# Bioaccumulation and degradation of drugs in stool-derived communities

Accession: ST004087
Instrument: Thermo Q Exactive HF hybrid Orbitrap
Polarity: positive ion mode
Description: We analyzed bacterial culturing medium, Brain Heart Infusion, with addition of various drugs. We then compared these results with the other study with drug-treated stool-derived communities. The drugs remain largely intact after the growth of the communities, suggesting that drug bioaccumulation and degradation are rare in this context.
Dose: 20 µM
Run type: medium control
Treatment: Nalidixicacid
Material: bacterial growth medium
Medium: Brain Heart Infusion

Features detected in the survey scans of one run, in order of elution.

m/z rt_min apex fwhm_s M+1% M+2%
72.051 2.82 4.8e5 5 - -
201.087 2.82 3.0e6 2 - -
389.251 2.82 3.0e6 3 17 -
151.079 2.82 2.9e6 2 - -
385.129 2.82 2.5e6 2 - -
275.125 2.82 2.1e6 2 - -
343.172 2.82 1.8e6 2 - -
620.277 2.82 1.7e6 2 37 -
149.058 2.82 1.6e6 2 - -
162.076 2.82 1.4e6 3 - -
248.124 2.82 1.3e6 3 - -
131.034 2.82 9.2e5 1 - -
370.209 2.82 8.4e5 8 - -
241.658 2.82 7.6e5 1 - -
460.313 2.82 7.2e5 7 - -
171.076 2.82 7.2e5 1 - -
377.222 2.82 7.0e5 1 - -
448.182 2.82 5.9e5 2 - -
243.170 2.82 5.8e5 2 - -
352.197 2.82 5.6e5 2 - -
85.029 2.82 5.6e5 1 - -
354.203 2.82 5.6e5 2 - -
264.108 2.82 5.5e5 4 - -
188.176 2.83 4.0e6 2 - -
359.240 2.83 3.7e6 4 20 -
238.155 2.83 3.1e6 2 14 -
678.320 2.83 2.2e6 2 39 -
402.271 2.83 1.5e6 2 - -
289.151 2.83 1.1e6 4 - -
419.177 2.83 1.0e6 6 - -
359.192 2.83 1.0e6 3 - -
189.087 2.83 9.6e5 2 - -
417.198 2.83 7.9e5 4 - -
412.219 2.83 6.6e5 3 - -
422.240 2.83 5.0e5 2 - -
159.076 2.83 4.5e6 4 - -
203.139 2.83 3.5e6 2 12 -
301.151 2.83 3.5e6 2 - -
282.118 2.83 2.9e6 4 11 -
566.293 2.83 2.5e6 2 23 -
458.224 2.83 2.4e6 3 22 -
283.650 2.83 1.8e6 2 - -
364.153 2.83 1.7e6 2 - -
379.209 2.83 1.6e6 3 - -
373.256 2.83 1.6e6 3 - -
365.218 2.83 9.5e5 3 - -
354.213 2.83 8.1e5 2 - -
371.240 2.83 8.0e5 2 - -
388.219 2.83 7.2e5 3 - -
254.150 2.83 6.8e5 2 - -
228.171 2.83 5.5e5 4 - -
494.272 2.83 5.3e5 2 - -
374.204 2.83 5.1e5 4 - -
360.224 2.83 5.1e5 4 - -
529.273 2.83 4.8e5 2 - -
113.071 2.83 4.8e5 3 - -
499.324 2.83 4.5e5 3 - -
99.305 2.83 4.1e5 2 - -
395.745 2.83 3.4e5 2 - -
114.066 2.83 3.4e5 3 - -
332.218 2.83 3.3e5 3 - -
454.303 2.84 2.8e6 3 27 -
204.098 2.84 2.6e6 2 - -
131.129 2.84 2.1e6 2 - -
212.139 2.84 1.6e6 2 - -
415.194 2.84 1.5e6 2 - -
198.053 2.84 1.5e6 2 - -
408.234 2.84 1.4e6 3 - -
447.227 2.84 1.3e6 2 - -
312.167 2.84 1.0e6 2 - -
218.186 2.84 9.6e5 2 - -
264.169 2.84 5.4e5 2 - -
99.303 2.84 4.5e5 2 - -
326.182 2.85 4.5e6 2 15 -
170.092 2.85 4.4e6 2 8 -
274.212 2.85 3.1e6 2 14 -
723.365 2.85 2.7e6 2 102 -
713.419 2.85 2.3e6 2 38 -
227.655 2.85 1.9e6 3 - -
213.171 2.85 1.6e6 2 - -
211.108 2.85 1.5e6 2 - -
511.250 2.85 1.3e6 3 30 -
251.653 2.85 6.1e5 2 - -
189.123 2.85 4.5e5 4 - -
232.119 2.85 4.3e5 3 - -
650.365 2.85 3.6e5 2 - -
287.172 2.85 3.4e5 3 - -
290.135 2.86 4.0e6 3 13 -
644.307 2.86 3.9e6 2 33 9
341.218 2.86 2.8e6 2 - -
315.166 2.86 2.1e6 2 - -
403.230 2.86 1.7e6 4 23 -
343.234 2.86 1.5e6 4 - -
502.299 2.86 1.4e6 2 - -
278.135 2.86 1.3e6 3 - -
319.150 2.86 1.3e6 2 - -
450.257 2.86 1.3e6 3 - -
351.203 2.86 1.0e6 3 - -
519.293 2.86 1.0e6 3 - -
533.268 2.86 8.8e5 2 68 -
157.134 2.86 7.7e5 2 - -
385.220 2.86 7.3e5 2 - -
131.333 2.86 6.8e5 2 - -
372.188 2.86 6.7e5 4 - -
507.269 2.86 6.4e5 2 - -
164.129 2.86 5.9e5 2 - -
757.375 2.86 5.6e5 2 - -
460.234 2.86 5.4e5 2 - -
432.282 2.86 5.2e5 4 - -
405.782 2.86 5.1e5 2 - -
131.336 2.86 5.0e5 2 - -
473.309 2.86 5.0e5 2 - -
427.230 2.86 4.0e5 4 - -
332.146 2.86 3.9e5 6 - -
680.687 2.86 3.8e5 2 - -
252.108 2.86 3.6e6 5 10 -
387.187 2.86 2.1e6 2 - -
463.204 2.86 2.1e6 3 - -
234.097 2.86 2.1e6 5 - -
348.070 2.86 1.6e6 2 - -
443.218 2.86 1.6e6 3 54 -
288.228 2.86 1.1e6 2 - -
679.685 2.86 1.0e6 2 75 -
287.117 2.86 9.4e5 2 - -
358.172 2.86 8.7e5 4 - -
458.297 2.86 5.8e5 5 - -
268.165 2.86 5.7e5 4 - -
519.204 2.86 5.5e5 2 - -
452.251 2.86 3.6e5 4 - -
423.223 2.86 3.5e5 4 - -
416.214 2.87 3.1e6 2 15 -
428.262 2.87 2.2e6 2 20 -
442.748 2.87 2.0e6 2 61 -
724.315 2.87 1.3e6 2 37 -
365.105 2.87 1.2e6 2 - -
403.182 2.87 1.0e6 2 - -
559.272 2.87 9.8e5 3 - -
428.214 2.87 9.3e5 4 - -
318.130 2.87 9.1e5 4 - -
409.220 2.87 8.8e5 4 - -
325.113 2.87 7.9e5 2 - -
300.167 2.87 7.8e5 2 - -
485.235 2.87 7.5e5 2 - -
214.634 2.87 7.1e5 3 - -
409.244 2.87 5.9e5 6 - -
529.335 2.87 5.6e5 2 - -
669.356 2.87 5.5e5 2 - -
488.283 2.87 5.4e5 3 - -
596.377 2.87 5.4e5 2 - -
373.183 2.87 5.2e5 3 - -
434.224 2.87 4.6e5 5 - -
103.123 2.87 4.1e5 2 - -
443.743 2.88 3.8e6 3 42 -
414.271 2.88 3.8e6 2 18 -
405.198 2.88 3.8e6 3 - -
373.245 2.88 3.3e6 3 - -
375.235 2.88 3.2e6 3 15 -
294.167 2.88 2.7e6 2 - -
661.331 2.88 2.6e6 2 113 -
600.299 2.88 2.6e6 2 26 -
418.266 2.88 2.1e6 3 23 -
187.126 2.88 1.8e6 3 - -
398.204 2.88 1.4e6 2 - -
435.208 2.88 1.3e6 2 - -
617.651 2.88 1.2e6 3 114 -
384.188 2.88 1.2e6 4 - -
267.101 2.88 1.1e6 2 - -
444.281 2.88 1.0e6 4 - -
198.087 2.88 1.0e6 3 - -
381.213 2.88 9.9e5 3 - -
174.160 2.88 8.8e5 3 - -
465.202 2.88 8.6e5 2 - -
352.726 2.88 8.1e5 2 40 -
414.210 2.88 7.6e5 2 - -
250.165 2.88 5.4e5 3 - -
474.267 2.88 5.4e5 4 - -
421.193 2.88 5.1e5 2 - -
318.203 2.88 4.6e5 5 - -
402.198 2.88 4.0e5 4 - -
241.130 2.88 3.7e5 2 - -
423.236 2.88 3.6e5 3 - -
369.250 2.88 4.3e6 2 21 -
357.250 2.88 4.1e6 2 18 -
179.128 2.88 3.7e6 2 22 -
185.128 2.88 3.5e6 2 15 -
375.224 2.88 3.5e6 7 - -
400.255 2.88 1.7e6 2 - -
416.262 2.88 1.5e6 4 - -
383.204 2.88 1.4e6 3 - -
111.559 2.88 1.3e6 2 - -
425.725 2.88 1.1e6 2 - -
111.562 2.88 9.5e5 2 - -
147.587 2.88 9.4e5 2 - -
589.283 2.88 8.7e5 3 - -
489.230 2.88 7.7e5 4 - -
460.275 2.88 6.5e5 2 - -
626.387 2.88 6.5e5 3 - -
325.043 2.88 6.3e5 2 - -
349.190 2.88 5.9e5 2 - -
68.546 2.88 5.8e5 2 - -
